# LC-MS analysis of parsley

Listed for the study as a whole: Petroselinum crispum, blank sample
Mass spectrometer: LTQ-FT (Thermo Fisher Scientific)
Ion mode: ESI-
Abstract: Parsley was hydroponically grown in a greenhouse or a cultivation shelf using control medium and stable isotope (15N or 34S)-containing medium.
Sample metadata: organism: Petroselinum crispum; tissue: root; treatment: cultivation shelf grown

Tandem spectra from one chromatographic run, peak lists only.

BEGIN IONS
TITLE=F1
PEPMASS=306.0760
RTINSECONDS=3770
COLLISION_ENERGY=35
291.173 7
287.981 65
272.077 100
254.140 77
210.059 5
179.034 6
177.079 10
159.968 9
143.030 15
127.982 8
END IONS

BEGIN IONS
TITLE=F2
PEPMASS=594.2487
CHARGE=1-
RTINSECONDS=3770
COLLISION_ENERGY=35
576.264 31
562.315 11
544.348 8
532.312 13
488.564 7
470.233 6
321.347 100
304.040 13
272.030 45
254.074 17
END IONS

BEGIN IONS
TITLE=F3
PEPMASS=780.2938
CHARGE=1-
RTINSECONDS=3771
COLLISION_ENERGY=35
762.408 100
746.433 28
736.350 90
728.322 24
702.447 18
684.411 19
504.226 99
486.166 75
442.317 17
254.026 26
END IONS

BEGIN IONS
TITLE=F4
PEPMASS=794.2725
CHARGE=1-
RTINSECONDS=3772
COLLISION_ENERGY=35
776.506 31
775.882 14
750.351 100
732.371 8
665.243 12
504.261 22
486.236 11
484.208 10
452.270 10
323.292 8
END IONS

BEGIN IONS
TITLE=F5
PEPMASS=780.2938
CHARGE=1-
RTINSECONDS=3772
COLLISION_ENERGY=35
763.416 97
762.232 64
747.432 43
746.515 44
737.371 97
736.458 59
505.284 66
504.239 100
487.324 45
486.244 83
END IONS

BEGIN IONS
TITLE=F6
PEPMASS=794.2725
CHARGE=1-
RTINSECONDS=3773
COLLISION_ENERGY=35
777.276 71
776.350 100
751.379 93
750.342 62
665.429 17
504.220 45
502.201 21
470.382 23
452.268 28
323.124 16
END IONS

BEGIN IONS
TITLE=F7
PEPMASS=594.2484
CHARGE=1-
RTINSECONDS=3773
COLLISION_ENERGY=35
576.390 8
575.632 8
562.842 8
562.038 11
550.316 10
532.360 11
321.307 100
304.169 8
272.099 52
254.107 21
END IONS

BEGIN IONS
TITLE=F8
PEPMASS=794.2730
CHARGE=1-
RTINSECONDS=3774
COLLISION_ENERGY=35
776.242 68
750.313 100
732.279 8
665.260 13
504.300 25
486.230 11
470.324 11
452.234 9
417.162 11
323.160 12
END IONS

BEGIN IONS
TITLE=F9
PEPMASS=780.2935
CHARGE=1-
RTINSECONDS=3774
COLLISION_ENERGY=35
763.421 73
762.284 51
747.462 38
737.513 52
736.550 68
702.523 30
504.302 100
487.183 41
486.115 63
417.242 35
END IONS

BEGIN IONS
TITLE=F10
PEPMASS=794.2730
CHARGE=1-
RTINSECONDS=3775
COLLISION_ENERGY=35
777.391 51
776.351 72
751.466 100
750.401 42
665.130 19
504.215 32
486.293 22
470.057 18
452.313 16
323.179 19
END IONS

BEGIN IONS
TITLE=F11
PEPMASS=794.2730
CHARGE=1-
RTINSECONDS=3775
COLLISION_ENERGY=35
778.361 100
777.250 33
752.471 42
751.394 20
666.483 16
536.231 34
504.304 64
486.289 28
323.023 17
254.151 13
END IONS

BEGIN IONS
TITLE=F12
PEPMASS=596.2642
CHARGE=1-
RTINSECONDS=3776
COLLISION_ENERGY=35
578.479 14
577.759 5
564.293 100
546.209 18
435.132 9
322.208 4
306.063 4
272.207 72
254.217 23
210.091 6
END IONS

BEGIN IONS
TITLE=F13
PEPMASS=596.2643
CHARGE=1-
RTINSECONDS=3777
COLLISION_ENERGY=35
578.295 16
564.367 100
546.287 14
435.253 10
323.254 9
322.174 4
272.243 68
254.082 40
210.128 4
179.024 10
END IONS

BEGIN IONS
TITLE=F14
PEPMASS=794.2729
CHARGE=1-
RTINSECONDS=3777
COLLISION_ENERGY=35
777.344 48
776.382 76
758.233 14
751.389 90
750.306 100
665.212 16
504.217 43
502.211 14
452.241 16
323.218 17
END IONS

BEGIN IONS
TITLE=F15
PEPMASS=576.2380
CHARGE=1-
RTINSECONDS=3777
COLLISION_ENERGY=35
558.139 100
532.480 31
514.243 29
498.431 30
489.268 24
402.378 52
334.068 22
326.353 20
272.098 37
254.121 38
END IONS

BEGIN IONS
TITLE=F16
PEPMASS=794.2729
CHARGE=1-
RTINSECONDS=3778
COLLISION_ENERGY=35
778.332 100
777.529 70
762.455 21
752.398 74
751.288 56
536.301 31
504.188 83
486.130 45
470.324 16
417.300 17
END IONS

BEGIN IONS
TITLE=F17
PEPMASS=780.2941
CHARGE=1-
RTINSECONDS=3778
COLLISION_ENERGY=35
763.267 100
762.280 56
746.233 43
737.445 87
729.357 40
505.232 78
504.232 94
487.306 38
486.292 73
417.251 36
END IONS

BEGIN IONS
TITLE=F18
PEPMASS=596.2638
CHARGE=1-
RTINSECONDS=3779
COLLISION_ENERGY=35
578.317 15
564.294 100
546.352 16
435.352 9
323.285 6
322.248 4
272.128 60
254.117 30
210.150 4
179.025 4
END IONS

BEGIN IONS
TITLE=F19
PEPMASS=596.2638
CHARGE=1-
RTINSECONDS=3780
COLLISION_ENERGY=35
578.248 13
565.386 52
564.331 100
547.249 9
546.267 14
435.329 9
273.046 11
272.135 67
254.007 38
210.126 10
END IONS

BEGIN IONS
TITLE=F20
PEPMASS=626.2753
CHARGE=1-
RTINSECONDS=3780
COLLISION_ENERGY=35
608.128 15
594.211 15
576.029 3
563.219 9
353.316 100
272.107 33
254.077 12
210.017 2
179.027 4
END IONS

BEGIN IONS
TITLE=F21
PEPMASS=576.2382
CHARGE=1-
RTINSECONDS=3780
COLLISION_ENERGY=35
558.335 100
542.327 35
532.309 67
524.384 23
498.459 47
402.365 42
342.360 20
288.098 27
272.152 46
254.174 46
END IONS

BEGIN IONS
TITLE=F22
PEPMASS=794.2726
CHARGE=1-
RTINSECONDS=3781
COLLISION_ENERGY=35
778.381 100
777.333 37
752.411 89
751.347 26
667.432 19
536.332 14
506.211 16
505.219 15
504.236 76
486.195 51
END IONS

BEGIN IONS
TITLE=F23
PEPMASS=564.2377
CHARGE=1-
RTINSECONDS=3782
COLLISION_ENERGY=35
546.349 7
435.344 4
432.136 6
306.074 100
288.167 8
272.174 15
270.130 15
269.120 14
254.135 13
179.116 5
END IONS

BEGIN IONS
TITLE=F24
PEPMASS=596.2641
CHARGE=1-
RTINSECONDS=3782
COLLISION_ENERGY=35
579.366 8
578.344 14
565.386 63
564.316 100
547.369 8
546.254 13
435.284 10
273.118 10
272.087 80
254.103 39
END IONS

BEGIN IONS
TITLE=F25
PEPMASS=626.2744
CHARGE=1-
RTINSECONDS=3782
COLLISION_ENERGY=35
608.271 13
594.438 5
593.810 2
563.298 8
497.238 3
353.308 100
272.159 31
254.107 8
END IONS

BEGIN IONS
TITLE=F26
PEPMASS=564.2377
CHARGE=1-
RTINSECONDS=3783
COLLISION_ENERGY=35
547.415 34
521.407 12
503.227 20
469.408 13
307.161 85
306.143 100
272.222 17
271.137 9
269.170 21
254.245 11
END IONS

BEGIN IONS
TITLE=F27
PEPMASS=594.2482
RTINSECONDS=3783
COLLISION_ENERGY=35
576.306 23
550.138 4
465.372 7
321.325 100
304.063 5
286.207 5
272.131 60
254.082 12
210.032 4
179.031 5
END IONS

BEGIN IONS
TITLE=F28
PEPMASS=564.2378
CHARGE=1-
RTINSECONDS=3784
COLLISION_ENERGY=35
546.233 9
520.430 4
432.340 4
306.062 100
288.090 5
272.094 14
270.085 13
269.082 10
254.183 15
179.063 3
END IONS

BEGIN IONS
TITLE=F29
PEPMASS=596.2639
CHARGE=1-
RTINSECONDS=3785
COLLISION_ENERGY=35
579.388 6
578.272 17
565.392 36
564.310 100
546.224 16
435.282 8
273.190 9
272.145 67
254.135 32
210.207 5
END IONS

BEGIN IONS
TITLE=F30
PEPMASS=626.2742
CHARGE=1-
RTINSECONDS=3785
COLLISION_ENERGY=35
608.229 11
594.342 7
563.221 4
497.174 3
353.313 100
272.186 27
254.167 9
END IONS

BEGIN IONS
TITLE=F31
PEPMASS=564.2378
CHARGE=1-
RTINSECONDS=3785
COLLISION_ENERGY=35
547.058 16
521.308 24
503.061 16
307.169 97
306.103 100
288.067 11
272.138 16
270.913 13
268.971 9
254.178 11
END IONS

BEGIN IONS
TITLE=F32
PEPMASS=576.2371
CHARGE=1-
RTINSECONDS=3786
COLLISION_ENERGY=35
558.187 100
542.262 42
532.341 65
524.332 33
498.400 44
426.291 35
344.319 35
303.285 36
272.168 73
254.160 53
END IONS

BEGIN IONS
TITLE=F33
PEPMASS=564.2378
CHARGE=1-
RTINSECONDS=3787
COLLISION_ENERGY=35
546.235 5
520.411 6
432.301 8
306.187 100
288.123 4
272.234 18
270.179 27
269.172 14
254.211 13
179.087 5
END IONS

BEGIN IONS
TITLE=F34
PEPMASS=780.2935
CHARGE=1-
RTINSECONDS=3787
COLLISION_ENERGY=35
764.445 73
763.403 87
747.373 46
738.390 51
737.402 56
506.340 43
505.243 100
504.250 86
487.216 60
486.146 74
END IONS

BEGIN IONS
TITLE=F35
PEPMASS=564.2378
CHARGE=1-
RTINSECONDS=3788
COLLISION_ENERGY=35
547.392 38
521.259 28
503.259 13
469.388 30
307.151 66
306.174 100
272.290 23
270.127 15
269.275 14
254.043 20
END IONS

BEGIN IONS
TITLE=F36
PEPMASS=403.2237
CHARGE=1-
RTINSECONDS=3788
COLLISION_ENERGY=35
385.247 64
359.328 100
341.311 33
324.273 30
273.156 31
256.267 36
231.131 34
207.155 35
205.237 68
119.989 54
END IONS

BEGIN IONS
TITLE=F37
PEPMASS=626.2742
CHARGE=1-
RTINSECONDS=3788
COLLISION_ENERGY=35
609.254 8
608.156 13
595.368 4
594.297 6
354.267 34
353.245 100
273.140 4
272.133 38
255.087 5
254.019 11
END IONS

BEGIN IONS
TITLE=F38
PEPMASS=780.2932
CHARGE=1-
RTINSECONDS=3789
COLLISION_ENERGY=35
764.355 45
763.315 100
747.379 44
737.387 60
729.322 32
506.299 34
505.219 81
504.300 82
487.228 52
486.224 54
END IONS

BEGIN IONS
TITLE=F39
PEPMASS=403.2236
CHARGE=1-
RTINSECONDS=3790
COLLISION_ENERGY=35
385.343 83
359.399 96
341.246 52
324.259 48
257.207 40
256.181 57
231.063 67
207.107 73
205.166 100
120.002 65
END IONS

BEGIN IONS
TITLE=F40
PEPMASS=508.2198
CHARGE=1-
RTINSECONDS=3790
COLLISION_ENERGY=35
490.274 12
470.239 10
464.410 16
463.741 9
445.326 10
430.777 11
371.087 16
250.160 62
249.116 100
231.096 9
END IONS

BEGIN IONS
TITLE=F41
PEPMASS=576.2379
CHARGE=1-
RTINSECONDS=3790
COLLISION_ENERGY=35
559.370 100
515.299 31
427.341 42
426.385 41
369.350 97
320.149 29
304.031 23
273.188 24
272.203 26
253.922 82
END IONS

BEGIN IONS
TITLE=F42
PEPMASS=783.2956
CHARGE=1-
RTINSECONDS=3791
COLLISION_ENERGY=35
765.493 100
764.394 57
739.516 43
539.343 31
538.376 30
507.378 27
506.239 41
505.268 36
504.321 26
486.159 46
END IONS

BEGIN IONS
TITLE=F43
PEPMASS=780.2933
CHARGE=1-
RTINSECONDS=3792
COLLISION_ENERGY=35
762.332 51
746.391 29
736.487 35
728.312 24
617.353 22
504.302 100
486.262 68
452.303 17
442.123 20
254.108 20
END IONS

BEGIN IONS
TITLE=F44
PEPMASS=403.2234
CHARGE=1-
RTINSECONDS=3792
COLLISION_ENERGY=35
385.312 70
359.271 95
324.355 45
273.196 37
256.192 64
249.182 42
231.162 52
207.211 63
205.099 100
120.068 61
END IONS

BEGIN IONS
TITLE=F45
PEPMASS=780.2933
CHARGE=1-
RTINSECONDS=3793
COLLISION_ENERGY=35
764.346 67
763.398 63
738.486 46
737.430 62
538.311 41
506.308 54
505.238 80
504.242 100
487.214 37
486.226 58
END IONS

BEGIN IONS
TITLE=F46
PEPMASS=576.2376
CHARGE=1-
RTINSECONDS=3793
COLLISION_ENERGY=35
559.363 89
531.258 42
525.374 35
515.341 66
499.357 35
426.444 48
369.208 91
272.097 97
255.261 35
254.155 100
END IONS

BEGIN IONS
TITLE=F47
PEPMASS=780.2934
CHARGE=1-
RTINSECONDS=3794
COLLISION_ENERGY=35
762.307 51
746.460 24
736.391 27
728.384 17
617.410 19
504.201 100
486.273 55
442.163 25
417.213 17
254.156 17
END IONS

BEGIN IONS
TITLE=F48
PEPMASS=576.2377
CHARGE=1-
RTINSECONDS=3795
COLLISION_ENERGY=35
559.335 100
558.351 44
543.323 33
515.337 72
499.550 32
427.334 30
369.194 62
272.120 69
255.140 45
254.190 70
END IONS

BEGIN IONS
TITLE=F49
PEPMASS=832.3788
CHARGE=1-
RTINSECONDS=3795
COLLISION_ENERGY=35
814.425 12
574.268 3
506.227 20
472.244 100
454.295 34
359.248 5
343.294 23
325.222 4
256.176 12
238.235 3
END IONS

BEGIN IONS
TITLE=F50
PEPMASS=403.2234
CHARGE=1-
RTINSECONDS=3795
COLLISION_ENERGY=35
386.339 54
385.256 47
360.306 77
274.308 57
273.196 48
231.193 50
207.101 55
206.098 49
205.127 100
119.970 59
END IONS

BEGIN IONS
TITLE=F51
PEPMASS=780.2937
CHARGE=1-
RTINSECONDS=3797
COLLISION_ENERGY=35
762.308 61
746.416 27
736.358 43
728.411 20
617.309 18
504.304 100
486.275 56
442.223 19
417.270 22
254.055 17
END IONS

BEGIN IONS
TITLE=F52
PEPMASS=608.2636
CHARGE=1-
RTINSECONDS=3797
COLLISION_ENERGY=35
590.431 3
563.394 4
562.356 3
350.168 100
316.295 3
306.076 9
298.241 9
272.255 3
270.238 2
172.061 2
END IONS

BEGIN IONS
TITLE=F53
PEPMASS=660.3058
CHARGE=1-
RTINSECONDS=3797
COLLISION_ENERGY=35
306.184 100
288.112 4
272.063 8
254.075 7
END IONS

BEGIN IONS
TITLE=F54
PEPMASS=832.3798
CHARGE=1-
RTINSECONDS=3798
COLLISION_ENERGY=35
814.200 12
703.361 5
574.135 7
506.300 15
472.332 100
454.196 27
359.366 7
343.226 29
325.067 5
256.204 11
END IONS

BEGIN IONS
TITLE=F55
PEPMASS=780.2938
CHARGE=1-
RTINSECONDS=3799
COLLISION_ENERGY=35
763.313 46
762.376 47
746.351 24
737.402 19
736.416 49
505.278 37
504.231 100
487.318 22
486.220 65
417.237 24
END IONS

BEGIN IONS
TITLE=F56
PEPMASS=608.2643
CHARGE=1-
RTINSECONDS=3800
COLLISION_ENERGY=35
590.322 3
350.263 100
332.215 8
316.289 5
306.156 4
298.208 7
254.160 3
END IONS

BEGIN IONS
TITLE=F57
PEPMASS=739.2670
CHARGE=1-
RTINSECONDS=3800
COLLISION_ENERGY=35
721.372 56
695.317 18
447.277 100
429.185 13
403.243 62
385.203 9
369.240 10
359.357 11
325.215 13
291.226 8
END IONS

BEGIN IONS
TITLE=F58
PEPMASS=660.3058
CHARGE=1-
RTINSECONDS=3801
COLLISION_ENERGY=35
642.354 3
306.104 100
288.221 6
272.214 6
254.137 11
END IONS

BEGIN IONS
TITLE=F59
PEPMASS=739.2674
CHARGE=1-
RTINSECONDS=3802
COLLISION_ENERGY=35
721.344 47
705.305 7
695.403 13
447.189 100
429.247 12
403.269 56
359.209 14
325.223 17
291.259 7
231.078 7
END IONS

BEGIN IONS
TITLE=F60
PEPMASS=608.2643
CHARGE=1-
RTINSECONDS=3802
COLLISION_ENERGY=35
590.166 4
564.309 4
563.449 3
350.190 100
332.229 11
316.172 9
306.182 8
298.115 10
254.249 3
172.127 3
END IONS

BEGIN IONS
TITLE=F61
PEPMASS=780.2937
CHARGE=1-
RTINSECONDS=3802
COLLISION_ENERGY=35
763.273 40
762.286 54
747.311 23
737.458 31
736.272 23
505.132 36
504.156 100
486.262 77
452.271 20
442.268 24
END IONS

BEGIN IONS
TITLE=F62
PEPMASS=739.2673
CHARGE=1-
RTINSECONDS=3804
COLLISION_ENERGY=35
721.290 65
695.446 16
610.100 8
447.248 100
403.248 67
385.250 14
369.101 8
359.249 19
325.244 18
291.188 8
END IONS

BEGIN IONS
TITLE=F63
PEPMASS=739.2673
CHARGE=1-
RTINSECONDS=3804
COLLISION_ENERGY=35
722.314 76
721.215 20
696.322 22
448.285 65
447.192 100
404.282 37
403.258 56
360.147 17
326.361 18
325.165 16
END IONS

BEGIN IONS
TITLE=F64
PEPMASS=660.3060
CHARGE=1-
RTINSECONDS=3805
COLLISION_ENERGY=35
643.014 3
617.244 2
532.262 2
307.139 32
306.079 100
288.082 7
272.130 6
254.070 6
209.987 2
END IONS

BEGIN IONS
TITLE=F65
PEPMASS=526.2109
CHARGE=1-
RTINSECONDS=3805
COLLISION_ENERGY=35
511.513 3
508.282 100
490.296 6
482.068 5
480.411 4
394.236 3
214.032 32
195.938 98
167.933 16
151.917 3
END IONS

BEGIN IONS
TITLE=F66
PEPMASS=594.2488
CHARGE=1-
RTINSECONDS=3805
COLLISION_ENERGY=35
576.346 14
575.707 8
549.684 7
534.333 18
465.225 9
321.302 100
272.209 49
254.127 31
210.174 7
179.041 10
END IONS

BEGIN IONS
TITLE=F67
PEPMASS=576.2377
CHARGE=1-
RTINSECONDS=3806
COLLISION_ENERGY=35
558.263 100
542.381 29
532.383 50
524.285 30
498.309 41
354.375 20
344.273 20
303.324 36
272.127 78
254.080 79
END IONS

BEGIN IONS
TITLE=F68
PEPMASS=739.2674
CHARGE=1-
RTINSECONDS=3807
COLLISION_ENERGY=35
722.208 67
706.295 11
696.172 27
448.148 53
447.160 100
404.209 35
403.214 50
360.224 20
359.146 12
325.342 15
END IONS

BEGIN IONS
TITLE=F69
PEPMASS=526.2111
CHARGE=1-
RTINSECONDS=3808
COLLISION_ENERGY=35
508.147 100
490.352 2
482.424 4
399.422 3
376.755 3
311.022 3
214.103 27
196.015 100
167.868 10
152.037 3
END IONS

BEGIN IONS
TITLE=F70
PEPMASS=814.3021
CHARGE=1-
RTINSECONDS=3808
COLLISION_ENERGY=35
796.430 61
538.298 13
536.261 100
518.126 8
504.335 43
502.207 7
486.259 15
470.237 8
442.045 6
254.077 5
END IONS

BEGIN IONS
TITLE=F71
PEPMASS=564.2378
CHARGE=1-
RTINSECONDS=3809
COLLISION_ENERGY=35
546.212 20
520.370 7
432.257 8
306.099 100
291.182 8
272.125 30
270.077 31
269.097 40
254.050 29
210.112 6
END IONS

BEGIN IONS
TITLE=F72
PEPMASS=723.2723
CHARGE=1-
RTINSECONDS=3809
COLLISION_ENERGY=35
705.217 13
679.381 22
678.333 12
561.382 8
560.308 22
447.210 24
403.200 100
385.119 15
369.220 13
359.278 13
END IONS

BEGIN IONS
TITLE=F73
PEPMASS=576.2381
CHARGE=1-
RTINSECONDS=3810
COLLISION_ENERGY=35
558.412 92
524.243 31
516.317 22
499.508 45
498.254 32
413.360 34
303.229 23
272.142 93
254.057 100
179.076 24
END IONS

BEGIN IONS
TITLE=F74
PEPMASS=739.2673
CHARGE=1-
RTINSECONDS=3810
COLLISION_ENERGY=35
722.374 100
721.662 21
696.226 47
448.234 76
447.162 94
404.303 41
403.159 42
360.245 20
326.323 33
325.236 18
END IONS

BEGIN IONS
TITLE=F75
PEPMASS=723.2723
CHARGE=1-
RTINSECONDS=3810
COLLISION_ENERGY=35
705.282 16
680.301 6
679.375 27
447.135 25
404.236 15
403.193 100
385.199 15
369.184 10
359.199 9
351.189 6
END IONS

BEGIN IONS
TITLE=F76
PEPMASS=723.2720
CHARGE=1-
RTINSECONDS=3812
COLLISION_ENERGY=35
705.393 15
679.394 23
678.359 14
560.316 16
447.242 25
403.205 100
385.185 17
369.196 11
359.291 8
351.243 7
END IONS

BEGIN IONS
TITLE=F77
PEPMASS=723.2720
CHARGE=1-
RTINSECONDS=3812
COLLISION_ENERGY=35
706.336 6
705.245 18
680.343 8
679.357 23
447.138 28
404.219 18
403.201 100
385.138 15
369.260 11
359.220 11
END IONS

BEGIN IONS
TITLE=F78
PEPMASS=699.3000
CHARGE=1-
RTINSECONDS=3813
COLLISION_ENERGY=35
681.126 21
655.348 22
635.466 11
619.374 100
612.296 15
533.344 13
521.387 21
513.387 15
495.291 27
305.335 14
END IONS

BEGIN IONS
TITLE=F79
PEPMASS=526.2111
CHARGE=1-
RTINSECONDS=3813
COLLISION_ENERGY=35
509.262 3
508.173 88
484.559 4
482.429 2
214.121 26
196.039 100
170.058 4
167.818 7
151.976 3
END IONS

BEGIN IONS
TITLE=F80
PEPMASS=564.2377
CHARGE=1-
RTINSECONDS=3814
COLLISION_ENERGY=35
546.558 7
520.233 5
432.309 6
306.171 100
288.061 9
272.207 25
270.075 31
269.179 29
254.184 11
179.000 8
END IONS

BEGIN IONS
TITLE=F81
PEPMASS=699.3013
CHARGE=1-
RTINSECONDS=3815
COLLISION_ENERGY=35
682.343 14
681.488 54
652.690 43
619.170 100
570.618 18
556.906 19
521.203 29
513.432 32
435.167 15
287.029 19
END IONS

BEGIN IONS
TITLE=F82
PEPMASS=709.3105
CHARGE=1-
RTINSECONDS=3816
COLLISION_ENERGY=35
691.319 63
677.049 16
676.189 17
668.568 18
664.402 21
609.791 18
563.291 32
436.416 15
306.067 100
271.928 18
END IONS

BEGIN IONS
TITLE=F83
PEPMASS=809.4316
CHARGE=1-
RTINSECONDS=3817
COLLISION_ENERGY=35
747.645 3
647.715 2
629.470 100
603.557 13
585.537 24
553.565 6
539.440 3
471.553 23
469.466 5
439.527 7
END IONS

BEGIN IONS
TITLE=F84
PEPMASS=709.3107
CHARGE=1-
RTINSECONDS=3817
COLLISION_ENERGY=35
691.475 42
665.313 15
649.323 17
637.620 14
612.260 15
582.215 34
579.986 14
563.275 29
540.866 14
306.111 100
END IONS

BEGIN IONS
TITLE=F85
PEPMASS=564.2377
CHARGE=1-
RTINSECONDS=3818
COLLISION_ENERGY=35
547.257 21
521.259 14
469.187 18
307.208 84
306.072 100
273.209 18
272.185 25
269.218 19
255.093 17
254.131 17
END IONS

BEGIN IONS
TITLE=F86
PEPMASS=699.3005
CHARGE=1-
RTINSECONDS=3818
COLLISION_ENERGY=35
681.135 20
655.373 19
653.359 11
619.269 100
597.426 7
569.170 9
558.579 9
513.452 22
503.131 9
481.517 7
END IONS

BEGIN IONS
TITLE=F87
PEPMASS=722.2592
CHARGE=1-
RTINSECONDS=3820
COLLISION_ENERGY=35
678.376 80
586.432 12
560.396 100
542.403 20
524.201 16
516.384 12
449.433 13
448.313 27
447.390 14
406.194 26
END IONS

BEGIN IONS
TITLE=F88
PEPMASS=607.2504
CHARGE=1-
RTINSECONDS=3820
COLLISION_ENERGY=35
589.166 100
572.331 52
563.289 92
547.463 33
543.424 32
503.389 26
392.956 30
385.341 30
269.311 66
203.098 38
END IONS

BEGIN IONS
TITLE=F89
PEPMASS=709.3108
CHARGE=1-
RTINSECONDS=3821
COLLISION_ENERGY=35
691.326 24
690.193 37
662.905 21
621.370 13
582.215 10
563.809 10
555.535 12
541.448 14
306.128 100
272.287 14
END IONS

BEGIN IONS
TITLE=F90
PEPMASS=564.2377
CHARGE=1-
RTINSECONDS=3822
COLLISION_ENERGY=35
547.259 9
469.219 8
307.129 59
306.099 100
289.196 6
288.170 5
273.166 4
272.266 11
255.226 4
254.145 9
END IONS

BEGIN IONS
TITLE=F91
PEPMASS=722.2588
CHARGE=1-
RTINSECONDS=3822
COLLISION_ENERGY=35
678.460 79
677.546 15
660.355 17
560.440 100
542.253 22
524.215 25
448.406 18
447.164 14
434.318 13
406.131 36
END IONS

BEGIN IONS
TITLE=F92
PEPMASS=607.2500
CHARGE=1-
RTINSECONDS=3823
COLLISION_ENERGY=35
575.340 28
565.297 43
563.261 43
547.428 37
545.387 36
487.318 64
475.071 38
401.243 100
270.276 36
269.138 37
END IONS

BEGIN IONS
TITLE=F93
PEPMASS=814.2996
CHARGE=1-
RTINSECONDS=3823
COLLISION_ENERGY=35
796.313 57
662.133 4
538.374 10
536.225 100
518.291 10
504.243 42
502.222 5
486.250 17
470.236 11
452.173 5
END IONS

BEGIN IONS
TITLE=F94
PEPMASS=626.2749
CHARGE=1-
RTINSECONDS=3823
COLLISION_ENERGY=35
608.164 18
594.419 8
563.324 9
496.945 4
463.303 3
353.334 100
321.198 7
291.208 4
272.146 41
254.115 9
END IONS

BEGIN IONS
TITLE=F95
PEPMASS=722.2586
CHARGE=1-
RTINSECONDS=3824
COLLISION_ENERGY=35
704.288 14
678.363 100
660.250 16
586.406 15
560.305 95
542.328 28
532.393 11
524.026 17
448.212 12
406.252 52
END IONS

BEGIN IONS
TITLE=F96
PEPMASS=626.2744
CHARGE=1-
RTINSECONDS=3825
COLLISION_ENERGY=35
608.204 22
594.276 7
576.415 4
563.367 16
497.359 4
465.383 3
353.315 100
321.126 4
272.077 50
254.186 18
END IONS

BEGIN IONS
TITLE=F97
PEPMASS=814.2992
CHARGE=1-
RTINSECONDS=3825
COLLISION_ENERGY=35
796.347 48
778.274 7
662.373 13
538.310 18
536.278 100
518.256 15
504.292 42
502.276 6
486.375 13
470.195 9
END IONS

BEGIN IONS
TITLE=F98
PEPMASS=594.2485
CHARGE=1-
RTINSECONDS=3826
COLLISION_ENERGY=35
576.415 32
575.609 21
562.236 14
560.381 18
550.233 11
516.270 19
388.415 15
321.273 100
272.212 90
254.104 28
END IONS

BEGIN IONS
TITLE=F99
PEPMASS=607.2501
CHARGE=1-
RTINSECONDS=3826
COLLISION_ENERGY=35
565.342 100
563.357 92
547.446 94
545.081 94
531.334 51
485.916 43
475.069 39
433.401 63
427.163 43
269.981 43
END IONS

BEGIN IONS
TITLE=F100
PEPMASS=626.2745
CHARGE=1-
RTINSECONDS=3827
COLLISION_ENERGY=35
608.175 21
594.341 7
576.302 3
563.304 14
497.365 8
465.333 3
353.353 100
321.291 5
272.181 38
254.151 10
END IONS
